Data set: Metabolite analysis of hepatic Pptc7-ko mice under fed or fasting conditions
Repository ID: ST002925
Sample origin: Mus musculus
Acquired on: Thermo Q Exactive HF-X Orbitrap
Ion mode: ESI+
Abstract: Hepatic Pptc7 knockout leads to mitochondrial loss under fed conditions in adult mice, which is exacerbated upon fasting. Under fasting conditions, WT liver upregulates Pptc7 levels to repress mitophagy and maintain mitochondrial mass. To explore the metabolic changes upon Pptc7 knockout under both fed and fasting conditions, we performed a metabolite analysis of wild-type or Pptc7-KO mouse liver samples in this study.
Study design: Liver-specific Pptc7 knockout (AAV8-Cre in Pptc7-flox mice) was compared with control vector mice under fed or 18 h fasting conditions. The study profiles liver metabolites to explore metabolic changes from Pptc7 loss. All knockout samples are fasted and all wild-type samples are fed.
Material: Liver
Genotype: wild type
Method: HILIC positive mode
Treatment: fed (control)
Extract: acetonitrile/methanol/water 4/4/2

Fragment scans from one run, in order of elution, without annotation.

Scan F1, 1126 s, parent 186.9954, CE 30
104.9928,100%

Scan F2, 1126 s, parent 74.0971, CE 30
56.0502,17%|57.0342,9%|57.0455,2%|74.0971,100%

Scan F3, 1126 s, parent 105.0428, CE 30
50.0537,73%|61.0847,100%|65.0607,79%|79.0548,91%

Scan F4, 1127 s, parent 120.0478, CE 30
78.0012,2%|96.0117,29%|96.9957,4%|100.0219,2%|102.0375,4%|120.0479,100%

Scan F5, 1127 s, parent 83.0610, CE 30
56.0502,5%|83.0611,100%

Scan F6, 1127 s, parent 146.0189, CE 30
51.9261,32%|56.0503,36%|57.0343,100%|83.0127,42%|86.0607,39%|100.9615,38%|121.1172,39%

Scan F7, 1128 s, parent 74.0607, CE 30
56.0502,100%|57.0342,56%|57.0455,14%|74.0607,96%

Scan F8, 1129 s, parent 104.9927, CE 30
59.0158,84%|68.9591,99%|75.0572,100%

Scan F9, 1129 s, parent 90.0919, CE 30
70.0658,8%|72.0815,100%|90.0919,42%

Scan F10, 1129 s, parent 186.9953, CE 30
104.9928,100%

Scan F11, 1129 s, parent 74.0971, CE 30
56.0502,19%|57.0342,9%|57.0455,2%|74.0971,100%

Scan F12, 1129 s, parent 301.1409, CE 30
77.1118,7%|87.9187,6%|118.0277,7%|136.9403,58%|164.0373,7%|183.0616,7%|301.1411,100%

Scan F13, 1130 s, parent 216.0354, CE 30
174.9724,7%|180.0143,7%|198.0250,100%

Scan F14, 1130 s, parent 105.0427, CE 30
61.0849,100%|79.0549,48%|92.9479,39%|103.0547,58%

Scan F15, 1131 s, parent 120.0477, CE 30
78.0012,2%|96.0117,29%|96.9957,4%|100.0218,2%|102.0374,3%|120.0479,100%

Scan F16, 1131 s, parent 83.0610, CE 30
55.0549,1%|56.0502,5%|83.0610,100%

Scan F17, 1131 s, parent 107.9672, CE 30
80.0500,31%|81.0453,100%|93.9286,26%|99.0605,26%

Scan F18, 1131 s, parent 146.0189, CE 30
57.0343,100%|87.0448,49%|123.0885,37%|128.0705,38%

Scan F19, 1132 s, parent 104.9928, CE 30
60.0815,100%|79.0548,65%

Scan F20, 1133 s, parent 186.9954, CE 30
104.9928,100%

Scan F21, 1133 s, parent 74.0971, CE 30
56.0503,18%|57.0343,9%|57.0455,2%|74.0972,100%

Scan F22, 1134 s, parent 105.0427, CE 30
51.0630,55%|59.0693,53%|60.0814,75%|61.0848,100%|79.0548,60%

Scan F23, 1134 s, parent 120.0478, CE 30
78.0012,2%|96.0117,28%|96.9957,4%|100.0218,2%|102.0375,4%|120.0479,100%

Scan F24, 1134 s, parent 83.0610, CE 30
55.0549,1%|56.0502,5%|83.0610,100%

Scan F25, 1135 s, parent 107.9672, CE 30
60.0188,21%|80.0500,35%|81.0454,100%

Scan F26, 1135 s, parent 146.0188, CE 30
57.0342,100%|85.8912,39%|86.0609,48%|87.0445,45%|88.0952,36%|99.9320,40%|128.9606,38%|134.9285,40%

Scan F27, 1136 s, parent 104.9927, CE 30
59.0692,84%|61.0849,100%|61.9823,57%|85.9482,72%

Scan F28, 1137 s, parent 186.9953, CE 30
104.9928,100%

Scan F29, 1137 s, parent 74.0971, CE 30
56.0503,18%|57.0343,9%|57.0455,3%|74.0972,100%

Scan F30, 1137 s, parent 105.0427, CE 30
60.0815,80%|61.0849,100%|76.0651,38%|79.0549,47%

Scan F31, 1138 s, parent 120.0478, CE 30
78.0012,2%|96.0117,29%|96.9957,5%|100.0219,2%|102.0375,4%|120.0479,100%

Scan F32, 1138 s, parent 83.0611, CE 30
55.0550,1%|56.0502,6%|83.0610,100%

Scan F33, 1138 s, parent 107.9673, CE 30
80.0503,36%|81.0454,100%

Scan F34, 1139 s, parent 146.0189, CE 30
57.0342,86%|60.0393,56%|72.0450,61%|86.0607,70%|87.0447,100%|102.9627,60%|128.0705,98%

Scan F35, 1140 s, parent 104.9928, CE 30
60.0815,100%|61.0849,92%|95.9441,50%|102.1367,56%

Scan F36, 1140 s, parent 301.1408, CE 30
64.9567,8%|95.0666,7%|104.9820,8%|111.1379,8%|114.1351,8%|119.9296,8%|121.1236,9%|136.9404,55%|230.0678,7%|246.0981,9%|297.9777,10%|301.1410,100%

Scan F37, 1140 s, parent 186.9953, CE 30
104.9928,100%

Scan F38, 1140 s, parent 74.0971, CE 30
56.0503,18%|57.0343,10%|57.0455,2%|74.0972,100%

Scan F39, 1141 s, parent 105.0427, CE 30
55.8947,51%|57.0305,47%|60.0815,100%|61.0849,79%|70.0311,49%|79.0549,50%

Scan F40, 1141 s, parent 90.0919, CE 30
70.0658,8%|72.0815,100%|90.0919,45%

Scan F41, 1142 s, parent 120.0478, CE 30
78.0012,2%|96.0117,30%|96.9957,4%|100.0218,2%|102.0374,4%|120.0479,100%

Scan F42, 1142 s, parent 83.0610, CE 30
55.0550,1%|56.0502,5%|83.0610,100%

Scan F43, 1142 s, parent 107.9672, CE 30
60.0761,36%|81.0453,100%|85.0398,34%

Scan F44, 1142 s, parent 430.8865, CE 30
63.9979,13%|71.0526,13%|76.0123,14%|85.9546,18%|101.0497,14%|178.9595,14%|253.7336,15%|309.3274,17%|358.0394,16%|412.8744,29%|422.4728,13%|430.8874,100%

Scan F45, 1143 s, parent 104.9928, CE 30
56.9421,88%|60.0815,99%|61.0849,100%|61.9290,89%

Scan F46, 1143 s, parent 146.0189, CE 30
57.0343,89%|86.0606,100%|113.0842,39%

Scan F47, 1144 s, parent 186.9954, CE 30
104.9928,100%

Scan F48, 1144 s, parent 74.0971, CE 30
56.0502,18%|57.0342,10%|57.0455,2%|74.0971,100%

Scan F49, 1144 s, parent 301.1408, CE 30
61.8928,5%|135.9450,6%|136.9403,61%|167.1320,6%|168.0144,6%|301.1410,100%

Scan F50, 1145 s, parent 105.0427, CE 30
59.0692,60%|60.0815,51%|61.0848,100%|103.0544,51%

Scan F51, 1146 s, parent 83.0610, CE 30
55.0550,1%|56.0502,6%|83.0610,100%

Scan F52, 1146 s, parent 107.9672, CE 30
53.0393,59%|80.0501,61%|81.0452,100%|93.0699,42%

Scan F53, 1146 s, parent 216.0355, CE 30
174.9726,8%|180.0143,7%|198.0249,100%

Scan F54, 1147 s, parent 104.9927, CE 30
61.0848,100%|100.9692,50%

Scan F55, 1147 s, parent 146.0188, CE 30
57.0342,100%|86.0607,26%|87.0445,29%|98.0604,28%

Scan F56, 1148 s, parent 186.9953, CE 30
104.9928,100%

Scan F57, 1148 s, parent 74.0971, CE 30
56.0502,19%|57.0342,10%|57.0455,2%|70.0657,1%|74.0971,100%

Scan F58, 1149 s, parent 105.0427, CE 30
54.6469,43%|57.3181,36%|61.0848,100%|61.6908,34%|70.7941,38%

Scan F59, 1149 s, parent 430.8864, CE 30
54.8936,13%|69.0578,15%|289.3284,16%|430.8867,100%

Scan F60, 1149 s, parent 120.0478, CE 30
78.0012,2%|78.9853,1%|96.0117,30%|96.9957,4%|100.0218,2%|102.0375,4%|120.0479,100%
